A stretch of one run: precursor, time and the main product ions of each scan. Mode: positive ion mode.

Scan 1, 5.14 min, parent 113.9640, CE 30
(78.2894 93)
(79.1789 77)
(92.2939 90)
(106.0622 100)

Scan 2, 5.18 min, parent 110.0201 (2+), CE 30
(58.8725 100)
(73.6456 99)
(78.4164 95)
(101.9285 93)
(161.0223 98)
(180.3020 94)

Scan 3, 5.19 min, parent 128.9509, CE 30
(58.1848 100)
(70.5994 88)
(107.2872 83)

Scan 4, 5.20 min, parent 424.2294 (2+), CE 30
(69.0964 19)
(72.0812 26)
(74.0605 92)
(84.0447 27)
(84.0808 66)
(86.0964 15)
(97.4256 17)
(112.0755 18)
(129.1017 72)
(130.0862 100)
(157.0971 28)
(175.1071 64)
(203.1022 58)
(393.2108 15)
(415.2242 48)
(415.7263 19)
(424.2293 50)
(645.3588 50)

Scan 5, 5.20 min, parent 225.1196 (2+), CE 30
(58.9956 12)
(59.0497 41)
(60.0814 28)
(68.1144 13)
(76.0219 11)
(81.0701 9)
(85.0285 100)
(86.9900 25)
(97.4233 10)
(105.0004 34)
(107.0854 18)
(122.0268 19)
(144.1022 10)
(155.6043 55)
(156.1063 8)
(211.0962 15)
(270.1698 91)
(271.1732 12)

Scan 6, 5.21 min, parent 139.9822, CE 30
(67.8887 22)
(69.0298 20)
(116.9661 100)
(139.9820 48)

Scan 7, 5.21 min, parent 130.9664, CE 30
(55.6950 78)
(69.9892 100)

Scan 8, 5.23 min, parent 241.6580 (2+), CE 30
(55.0549 9)
(68.4113 23)
(70.0656 74)
(72.0812 97)
(84.0811 10)
(97.4242 17)
(106.5973 8)
(112.0869 8)
(116.0705 100)
(117.0734 5)
(127.0863 8)
(138.0659 6)
(167.1181 9)
(239.1498 70)
(240.1532 8)
(268.1771 40)
(339.2484 7)
(383.2400 9)

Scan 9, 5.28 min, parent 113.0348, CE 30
(53.4577 49)
(69.6215 100)
(83.0948 49)
(90.8351 42)
(97.4257 60)
(97.8797 42)
(108.8061 52)

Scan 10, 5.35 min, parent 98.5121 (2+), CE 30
(55.0549 20)
(57.9354 14)
(66.5586 6)
(67.3739 6)
(68.1811 27)
(70.0655 16)
(71.0498 7)
(72.9375 11)
(77.9997 7)
(79.0546 24)
(81.0700 100)
(84.3946 6)
(87.0041 49)
(88.0044 16)
(97.0093 29)
(113.9637 24)
(115.9643 8)
(131.9742 16)

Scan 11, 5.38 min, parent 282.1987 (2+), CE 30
(58.0657 13)
(59.0498 6)
(69.3678 5)
(70.0657 5)
(74.0605 21)
(84.0810 31)
(87.0441 14)
(89.0597 21)
(100.0758 9)
(102.0548 47)
(138.1277 5)
(144.1019 65)
(145.1050 5)
(282.1985 8)
(286.2015 6)
(402.2858 18)
(420.2956 100)
(421.3008 20)

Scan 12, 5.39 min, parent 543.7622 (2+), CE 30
(86.0965 13)
(112.0868 9)
(171.1492 44)
(199.1441 12)
(485.7154 9)
(512.2424 7)
(512.7395 37)
(513.2411 13)
(513.7406 9)
(521.2527 54)
(521.7531 31)
(522.2514 9)
(535.2498 100)
(535.7513 51)
(536.2495 9)
(543.7628 66)
(871.3527 10)
(970.4263 14)

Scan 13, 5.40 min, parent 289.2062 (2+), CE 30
(58.0656 12)
(72.0812 7)
(74.0605 15)
(84.0808 32)
(86.0967 9)
(87.0441 13)
(100.0756 8)
(102.0550 47)
(107.0490 13)
(128.1064 11)
(130.1227 36)
(144.1018 71)
(186.1483 5)
(266.0112 5)
(289.2082 15)
(416.3011 8)
(434.3112 100)
(435.3155 18)

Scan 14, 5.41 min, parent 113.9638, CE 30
(63.1277 89)
(108.2464 100)
(108.3417 100)
(109.7579 95)
(111.5452 92)

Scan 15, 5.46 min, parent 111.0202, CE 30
(56.3576 11)
(57.5888 11)
(58.8916 12)
(67.9601 100)
(75.7506 13)
(81.0508 11)
(82.5891 12)
(97.4210 27)
(97.4273 30)

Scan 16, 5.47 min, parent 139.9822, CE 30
(69.9898 53)
(116.9660 100)
(126.0676 32)
(139.9822 57)

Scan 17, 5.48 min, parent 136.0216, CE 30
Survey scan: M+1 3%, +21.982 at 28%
(56.4140 43)
(69.7730 100)
(76.7353 43)
(91.7437 42)
(95.9708 43)
(136.0211 87)

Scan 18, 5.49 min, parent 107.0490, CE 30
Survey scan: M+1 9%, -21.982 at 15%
(57.8095 22)
(59.4007 20)
(61.5607 20)
(68.5613 100)
(72.9698 18)
(97.4254 50)

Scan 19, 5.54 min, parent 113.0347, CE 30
(53.5446 24)
(56.4140 24)
(67.8889 26)
(68.4489 100)
(81.1943 24)
(97.4231 56)

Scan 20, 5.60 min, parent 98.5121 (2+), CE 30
(55.0548 18)
(56.0502 11)
(57.9354 22)
(68.8528 23)
(70.0656 16)
(71.0496 8)
(72.9376 24)
(79.0545 20)
(81.0701 100)
(87.0041 51)
(88.0044 17)
(90.9478 10)
(96.0092 9)
(97.0095 12)
(113.9638 33)
(115.9641 8)
(116.9943 11)
(131.9741 16)

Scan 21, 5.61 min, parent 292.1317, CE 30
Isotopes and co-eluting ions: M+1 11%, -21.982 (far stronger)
(70.0657 4)
(72.9947 3)
(101.0596 3)
(103.0391 3)
(123.0527 5)
(152.0320 5)
(229.1238 3)
(275.1055 9)
(292.1313 100)

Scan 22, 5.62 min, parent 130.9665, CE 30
(53.9171 77)
(62.5883 86)
(70.6040 96)
(71.7339 80)
(71.9303 90)
(84.4259 92)
(122.5469 100)

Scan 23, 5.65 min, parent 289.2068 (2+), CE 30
(58.0658 6)
(68.6735 7)
(72.0811 14)
(83.0493 4)
(86.0964 5)
(98.0963 18)
(113.0596 6)
(116.0704 21)
(116.1067 7)
(138.1279 4)
(158.1174 29)
(222.1594 5)
(231.1644 17)
(268.1904 5)
(289.2064 100)
(402.2840 6)
(420.2943 18)
(421.2987 6)

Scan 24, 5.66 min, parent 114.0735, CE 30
(69.0772 100)
(72.0357 28)
(82.7232 30)
(85.2516 32)
(87.5050 31)
(91.3139 30)
(97.4268 43)

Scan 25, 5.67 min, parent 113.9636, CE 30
(61.8075 100)
(97.4258 98)

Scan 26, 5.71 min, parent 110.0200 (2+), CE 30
(51.0073 93)
(60.4819 77)
(192.9655 100)

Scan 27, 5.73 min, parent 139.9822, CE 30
(56.5885 22)
(68.5393 100)
(85.4723 26)
(97.4228 54)
(105.8541 26)
(116.9656 68)
(139.9822 91)

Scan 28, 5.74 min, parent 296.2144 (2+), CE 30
(58.0658 4)
(59.0497 3)
(72.0812 11)
(87.0442 5)
(88.0758 6)
(89.0598 13)
(98.0964 16)
(113.0596 5)
(116.0705 23)
(116.1070 5)
(133.0858 9)
(158.1176 25)
(238.1727 6)
(296.2144 100)
(318.2277 5)
(416.3003 4)
(434.3111 30)
(435.3146 7)

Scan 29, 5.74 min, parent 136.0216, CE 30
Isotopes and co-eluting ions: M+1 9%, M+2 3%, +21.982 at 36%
(69.7219 56)
(77.3093 47)
(92.4596 46)
(95.3298 53)
(97.4244 72)
(117.4640 58)
(129.5402 43)
(136.0215 100)

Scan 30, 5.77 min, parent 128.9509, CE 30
(96.5073 81)
(97.4278 100)

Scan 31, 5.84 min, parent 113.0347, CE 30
(57.2245 85)
(72.0849 91)
(76.9751 91)
(83.6294 100)

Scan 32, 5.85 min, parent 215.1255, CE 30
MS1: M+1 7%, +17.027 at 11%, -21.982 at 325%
(70.0658 2)
(72.0811 7)
(73.0941 2)
(86.0965 4)
(145.1338 2)
(162.1126 3)
(170.0815 3)
(215.1253 100)

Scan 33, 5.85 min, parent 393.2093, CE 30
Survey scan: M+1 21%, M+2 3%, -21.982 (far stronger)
(65.0285 1)
(70.0655 2)
(71.0860 1)
(72.0813 1)
(86.0966 1)
(116.0702 1)
(149.0231 2)
(150.0263 2)
(182.0806 1)
(203.9610 1)
(226.1544 1)
(245.7213 1)
(253.7678 1)
(261.8862 2)
(307.0707 1)
(332.2992 1)
(378.0638 1)
(393.2090 100)

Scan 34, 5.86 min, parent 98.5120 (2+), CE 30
(55.0549 12)
(57.0342 7)
(57.9353 16)
(70.0656 10)
(70.0830 8)
(71.0497 8)
(72.9376 21)
(79.0545 25)
(81.0700 100)
(87.0041 41)
(88.0042 10)
(90.9476 9)
(96.0088 10)
(97.0093 13)
(98.5123 8)
(113.9636 19)
(131.9741 19)
(150.4644 6)

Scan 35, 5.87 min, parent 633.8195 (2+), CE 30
(110.0712 25)
(159.0763 13)
(183.1489 6)
(187.0716 14)
(187.1077 100)
(188.1109 6)
(288.1537 5)
(300.1554 13)
(371.1936 8)
(540.7875 5)
(615.8083 6)
(616.3123 6)
(633.8176 6)
(896.4381 5)
(967.4785 7)
(1062.5236 8)
(1080.5323 25)
(1081.5214 8)

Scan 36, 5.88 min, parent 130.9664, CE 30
(55.6813 94)
(61.0826 86)
(94.2822 87)
(97.4239 100)
(100.3909 83)
(107.0073 73)

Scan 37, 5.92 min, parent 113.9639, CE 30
(50.3093 80)
(61.1978 100)
(76.4682 76)
(80.4856 84)
(91.0061 68)
(105.6519 88)
(105.9169 79)

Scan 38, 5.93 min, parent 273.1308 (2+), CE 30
(60.0813 7)
(70.6022 4)
(86.0966 100)
(87.0996 4)
(100.3400 4)
(127.0322 11)
(143.2027 4)
(145.0757 5)
(186.1058 45)
(187.1080 5)
(196.6045 4)
(203.0813 13)
(230.0956 16)
(273.1281 17)
(388.1797 10)
(471.7559 5)
(500.2312 4)
(530.7972 4)

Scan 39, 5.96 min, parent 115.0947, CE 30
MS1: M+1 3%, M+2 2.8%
(53.6373 70)
(69.5573 74)
(69.5605 100)
(69.7677 71)
(93.9865 82)
(101.6884 63)
(107.6115 65)

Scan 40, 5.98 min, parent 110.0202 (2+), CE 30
(55.8934 14)
(57.8095 14)
(58.1723 13)
(68.0214 100)
(97.4228 31)
(97.4283 18)
(105.3591 14)
(130.4114 15)
(136.3939 13)

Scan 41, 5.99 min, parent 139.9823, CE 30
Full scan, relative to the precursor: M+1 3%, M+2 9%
(53.8267 27)
(54.8110 22)
(59.1314 25)
(62.7158 30)
(66.8292 22)
(70.6126 31)
(97.4246 29)
(116.9659 100)
(139.9823 76)

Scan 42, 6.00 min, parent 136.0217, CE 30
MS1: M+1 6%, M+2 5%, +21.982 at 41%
(62.0386 39)
(121.0751 42)
(136.0211 100)

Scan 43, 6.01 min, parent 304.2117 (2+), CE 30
(72.0811 11)
(83.0494 100)
(98.0964 7)
(111.1170 5)
(115.0756 6)
(116.1070 18)
(132.0805 6)
(144.0809 5)
(144.1023 7)
(145.1052 5)
(158.1176 26)
(159.0916 15)
(170.0598 5)
(188.0708 5)
(269.1750 9)
(287.1394 11)
(292.2111 8)
(449.3228 16)

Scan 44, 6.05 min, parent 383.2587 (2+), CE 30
(55.0548 3)
(68.2955 6)
(70.0658 3)
(72.0812 8)
(83.0493 100)
(84.0526 5)
(87.0441 2)
(97.4224 2)
(98.0963 6)
(115.0753 7)
(116.0706 9)
(116.1069 14)
(127.0750 3)
(158.1175 21)
(383.2588 28)
(589.4044 2)
(607.4165 29)
(608.4175 9)

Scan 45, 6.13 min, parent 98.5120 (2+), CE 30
(53.0392 8)
(55.0549 13)
(57.9354 23)
(70.0657 11)
(70.0815 13)
(71.0496 13)
(72.9377 20)
(79.0546 27)
(81.0701 100)
(87.0042 38)
(88.0042 17)
(90.9478 7)
(96.0093 13)
(97.0096 19)
(98.5114 9)
(113.9637 30)
(131.9740 20)
(167.1991 7)

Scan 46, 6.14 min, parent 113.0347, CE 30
(60.7842 43)
(69.0962 100)
(83.6056 46)
(91.7860 44)
(97.4258 72)

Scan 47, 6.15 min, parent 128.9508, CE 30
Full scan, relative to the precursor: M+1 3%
(70.5988 90)
(102.5348 100)

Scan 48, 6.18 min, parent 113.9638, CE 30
(50.3380 13)
(63.7631 14)
(68.0440 100)
(76.4067 15)
(81.4970 12)
(93.3775 15)
(97.4215 24)
(97.4278 21)

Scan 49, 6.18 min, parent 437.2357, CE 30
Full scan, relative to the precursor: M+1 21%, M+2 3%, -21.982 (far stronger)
(68.0895 2)
(68.0936 1)
(70.0655 1)
(86.0963 1)
(133.0607 1)
(437.2353 100)

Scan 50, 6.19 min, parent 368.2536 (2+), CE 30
(70.0651 5)
(72.0812 8)
(83.0493 100)
(84.0531 5)
(86.0968 4)
(98.0964 8)
(115.0750 6)
(116.0706 12)
(116.1070 15)
(124.0753 4)
(127.0751 4)
(158.1175 31)
(159.0915 11)
(351.1326 7)
(368.2538 38)
(548.7359 4)
(577.4078 17)
(578.4028 9)

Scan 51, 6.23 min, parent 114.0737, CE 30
(55.6028 98)
(59.3303 100)
(63.1474 92)
(78.7985 97)

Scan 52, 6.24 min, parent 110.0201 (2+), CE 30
(69.5614 100)
(78.0699 40)
(97.3354 35)
(97.4264 48)
(98.3489 34)
(121.2859 42)
(140.6498 42)

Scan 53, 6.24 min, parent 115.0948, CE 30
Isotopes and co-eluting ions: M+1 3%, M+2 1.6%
(68.8753 98)
(96.8668 100)
(97.4556 93)
(107.3648 97)

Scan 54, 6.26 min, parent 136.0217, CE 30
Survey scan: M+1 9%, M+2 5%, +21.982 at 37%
(63.0449 25)
(118.0751 26)
(131.8705 27)
(136.0214 100)

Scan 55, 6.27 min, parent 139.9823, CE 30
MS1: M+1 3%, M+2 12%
(57.7125 27)
(66.3262 21)
(68.5303 100)
(79.7176 26)
(84.5000 29)
(97.4225 54)
(97.4277 29)
(109.7156 28)
(116.9658 63)
(139.9822 42)

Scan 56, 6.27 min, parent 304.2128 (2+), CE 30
(58.0658 6)
(62.0605 11)
(67.0548 15)
(68.5277 12)
(70.0656 9)
(85.0650 5)
(111.1169 8)
(113.0597 8)
(137.0595 9)
(139.0390 12)
(159.0918 11)
(160.0949 9)
(161.0985 10)
(181.1056 6)
(287.1294 26)
(304.2117 100)
(434.3116 9)
(462.3054 24)

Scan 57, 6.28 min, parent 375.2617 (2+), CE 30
(70.6037 3)
(72.0810 6)
(83.0493 100)
(84.0526 6)
(86.0966 4)
(87.0441 4)
(97.0287 4)
(98.0964 7)
(99.0799 3)
(115.0758 5)
(116.0708 15)
(116.1070 11)
(158.1175 34)
(243.0870 14)
(357.1189 6)
(375.2615 39)
(591.4213 15)
(592.4206 8)

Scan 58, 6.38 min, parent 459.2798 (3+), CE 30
(97.4269 5)
(103.0388 24)
(116.1071 6)
(131.0704 5)
(133.0858 100)
(175.0959 3)
(177.1121 33)
(221.1385 7)
(235.1183 4)
(263.8549 3)
(263.8840 89)
(264.8876 6)
(283.1749 4)
(371.2266 3)
(378.9836 15)
(415.2547 3)
(443.2124 11)
(459.2802 59)

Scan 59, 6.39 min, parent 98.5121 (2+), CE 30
(55.0550 12)
(57.0341 7)
(57.9355 10)
(70.0657 12)
(70.0818 7)
(72.9377 8)
(79.0546 21)
(81.0700 100)
(87.0041 42)
(88.0043 9)
(96.0092 13)
(97.0094 11)
(104.8754 5)
(113.9637 22)
(115.9641 8)
(131.9740 17)
(183.7897 6)
(196.9119 6)

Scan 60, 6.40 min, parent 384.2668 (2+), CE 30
(72.0814 5)
(83.0494 100)
(84.0528 4)
(87.0443 3)
(89.0597 18)
(98.0965 5)
(113.0601 2)
(115.0753 5)
(116.0706 8)
(116.1070 10)
(127.0754 5)
(128.1070 2)
(133.0856 9)
(158.1177 17)
(327.2031 2)
(452.3244 2)
(609.4318 27)
(610.4334 9)

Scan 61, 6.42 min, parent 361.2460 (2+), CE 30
(55.0549 4)
(68.4299 4)
(68.4338 6)
(70.0658 6)
(83.0494 100)
(84.0811 6)
(97.4219 4)
(97.4279 4)
(102.0550 6)
(102.0914 5)
(115.0754 6)
(122.0268 5)
(144.1019 22)
(202.1263 4)
(402.2862 3)
(420.2971 12)
(563.3918 21)
(564.3932 7)

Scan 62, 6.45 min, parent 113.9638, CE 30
(54.8865 30)
(61.4576 34)
(68.2864 66)
(68.2902 100)
(74.1227 33)
(79.4745 29)
(84.7596 31)
(89.6536 28)
(95.0198 32)
(97.4238 76)

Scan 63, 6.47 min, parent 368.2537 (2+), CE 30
(67.9019 5)
(67.9060 7)
(70.0656 11)
(72.0812 9)
(83.0493 100)
(97.4267 5)
(98.0965 8)
(101.0596 7)
(115.0751 5)
(116.0705 15)
(116.1070 16)
(127.0750 5)
(158.1175 36)
(201.1231 13)
(368.2538 27)
(577.4055 17)
(578.4072 6)
(591.4236 6)

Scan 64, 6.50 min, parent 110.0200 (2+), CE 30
(57.8973 11)
(63.6038 11)
(67.8811 100)
(97.4224 43)
(99.2404 12)
(101.6233 12)
(181.0218 14)
(182.7378 11)
(188.6541 10)

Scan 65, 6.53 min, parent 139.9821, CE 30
(53.6177 48)
(56.6491 43)
(62.5577 39)
(86.8118 39)
(116.9657 100)
(139.9822 74)

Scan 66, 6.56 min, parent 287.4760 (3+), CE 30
(72.0813 15)
(86.0965 100)
(97.4212 18)
(97.4280 23)
(98.0962 14)
(114.0913 12)
(116.0704 15)
(157.0763 18)
(158.1176 18)
(168.3985 8)
(203.0814 78)
(204.0847 9)
(204.9983 8)
(222.8493 9)
(345.1951 9)
(418.3168 40)
(611.3716 8)
(772.4317 10)

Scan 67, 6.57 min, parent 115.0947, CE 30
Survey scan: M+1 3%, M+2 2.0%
(54.4762 100)
(55.9013 99)
(64.4094 95)

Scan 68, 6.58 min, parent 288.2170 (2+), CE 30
(58.0656 6)
(72.0812 13)
(86.0965 8)
(87.0439 3)
(88.0758 7)
(98.0964 17)
(113.0594 5)
(116.0703 20)
(116.1067 5)
(140.1434 4)
(158.1173 25)
(158.1530 5)
(170.1534 3)
(203.0808 5)
(288.2167 100)
(400.3074 7)
(418.3165 35)
(419.3184 7)

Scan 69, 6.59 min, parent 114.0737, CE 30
(68.0980 100)
(75.0840 16)
(78.0580 17)
(97.4237 53)
(102.2713 19)
(105.3188 15)

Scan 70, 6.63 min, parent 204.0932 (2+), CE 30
(58.9956 100)
(60.0451 33)
(68.1664 33)
(68.1704 19)
(86.9900 97)
(96.0808 93)
(97.4224 21)
(98.0965 27)
(105.0005 68)
(120.0114 20)
(137.5832 91)
(152.0966 72)
(152.5985 20)
(159.5691 89)
(160.0711 19)
(260.0647 16)
(275.0882 43)
(303.1848 47)

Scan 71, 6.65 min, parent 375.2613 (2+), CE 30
(55.0548 3)
(72.0812 7)
(83.0493 100)
(84.0525 3)
(84.0810 4)
(87.0442 3)
(98.0962 9)
(113.0596 3)
(115.0754 6)
(116.0704 12)
(116.1069 12)
(127.0753 3)
(158.1174 30)
(315.1691 5)
(375.2614 27)
(591.4207 14)
(592.4217 5)
(593.4044 5)

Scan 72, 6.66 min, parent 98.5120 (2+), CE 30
(50.1023 6)
(55.0548 12)
(56.9932 6)
(57.9353 19)
(70.0657 19)
(70.1068 6)
(71.0496 15)
(72.9374 13)
(79.0546 27)
(81.0701 100)
(87.0041 46)
(88.0044 11)
(90.9479 9)
(97.0096 13)
(98.5120 14)
(113.9636 23)
(131.9740 10)
(145.1771 8)

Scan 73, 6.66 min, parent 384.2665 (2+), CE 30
(55.0548 3)
(67.8715 9)
(72.0812 5)
(83.0493 100)
(84.0527 5)
(84.0807 2)
(87.0442 2)
(97.4266 4)
(98.0962 6)
(113.0601 2)
(115.0753 6)
(116.0706 7)
(116.1069 12)
(127.0751 6)
(158.1173 17)
(452.3200 2)
(609.4318 31)
(610.4362 9)

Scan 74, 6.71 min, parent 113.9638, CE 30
(70.9170 100)
(84.3941 60)
(93.2157 56)

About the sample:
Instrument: Thermo Scientific Q Exactive Plus
Repository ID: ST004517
